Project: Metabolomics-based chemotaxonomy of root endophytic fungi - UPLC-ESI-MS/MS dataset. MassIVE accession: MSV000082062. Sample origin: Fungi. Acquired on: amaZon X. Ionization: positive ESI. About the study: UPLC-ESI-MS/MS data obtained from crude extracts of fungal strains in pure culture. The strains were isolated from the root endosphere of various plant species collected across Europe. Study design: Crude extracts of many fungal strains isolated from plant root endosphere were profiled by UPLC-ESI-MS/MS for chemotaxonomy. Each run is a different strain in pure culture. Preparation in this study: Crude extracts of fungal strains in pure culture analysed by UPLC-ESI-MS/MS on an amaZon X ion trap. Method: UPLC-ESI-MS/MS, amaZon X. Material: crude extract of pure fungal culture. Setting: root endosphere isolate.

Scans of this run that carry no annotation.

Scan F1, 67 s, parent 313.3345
INTENSE (above 30% of base peak) | 123.128 136.020 137.114 164.942 172.200 233.147 240.053 268.920 269.316 281.279 293.936 295.030 296.118 296.327

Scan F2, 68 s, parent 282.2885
INTENSE (above 30% of base peak) | 149.134 247.179 265.243
MODERATE (10-30%) | 121.127 135.139 163.123 212.116 245.163 263.117
FAINT (below 10%) | 107.120 123.052 137.100 169.082 177.105

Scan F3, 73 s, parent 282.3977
INTENSE (above 30% of base peak) | 247.211 265.205
MODERATE (10-30%) | 135.179 149.068 245.094 248.155 263.232
FAINT (below 10%) | 107.128 111.085 121.083 153.138 163.064 191.132 264.021

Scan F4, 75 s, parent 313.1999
INTENSE (above 30% of base peak) | 103.127 109.114 123.106 149.107 239.043 251.054 253.116 267.210 269.177 280.085 283.897 293.256 293.963 295.897

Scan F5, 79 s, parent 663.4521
INTENSE (above 30% of base peak) | 551.268 607.306
MODERATE (10-30%) | 495.179 496.307 552.243 596.647 608.481 626.851
FAINT (below 10%) | 258.897 608.158 609.259 644.062 645.058 646.661

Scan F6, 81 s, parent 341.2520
INTENSE (above 30% of base peak) | 123.009 269.804 277.085 282.286 285.187 286.253 295.053 295.871 300.897 310.088 312.179 321.969 323.255 324.303

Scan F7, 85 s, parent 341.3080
INTENSE (above 30% of base peak) | 249.211 267.154 282.166 290.053 305.175 312.054 321.165 322.139 323.160 324.129
MODERATE (10-30%) | 136.053 193.990 266.211 325.091

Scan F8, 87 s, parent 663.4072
INTENSE (above 30% of base peak) | 495.220 551.305 552.260 607.338 608.373
MODERATE (10-30%) | 496.276
FAINT (below 10%) | 308.163 383.024 451.720 516.022 627.255 627.976 638.397 653.241

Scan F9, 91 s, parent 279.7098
INTENSE (above 30% of base peak) | 109.070 122.116 122.959 128.116 131.053 132.084 149.133 237.115 243.033 257.085 261.125 262.123 262.272 263.048

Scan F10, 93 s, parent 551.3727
INTENSE (above 30% of base peak) | 268.939 289.693 310.048 336.022 384.022 492.144 507.793 515.179 531.328 532.871 533.106 533.588 535.180 540.994

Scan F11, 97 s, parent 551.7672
INTENSE (above 30% of base peak) | 284.991 336.122 386.914 390.178 475.246 497.260 514.959 517.174 521.104 522.985 527.209 528.642 533.042 534.046

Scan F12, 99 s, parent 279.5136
INTENSE (above 30% of base peak) | 124.991 141.109 170.991 177.067 180.991 196.990 208.146 233.991 245.116 261.053 261.860 263.174 264.991
MODERATE (10-30%) | 246.051
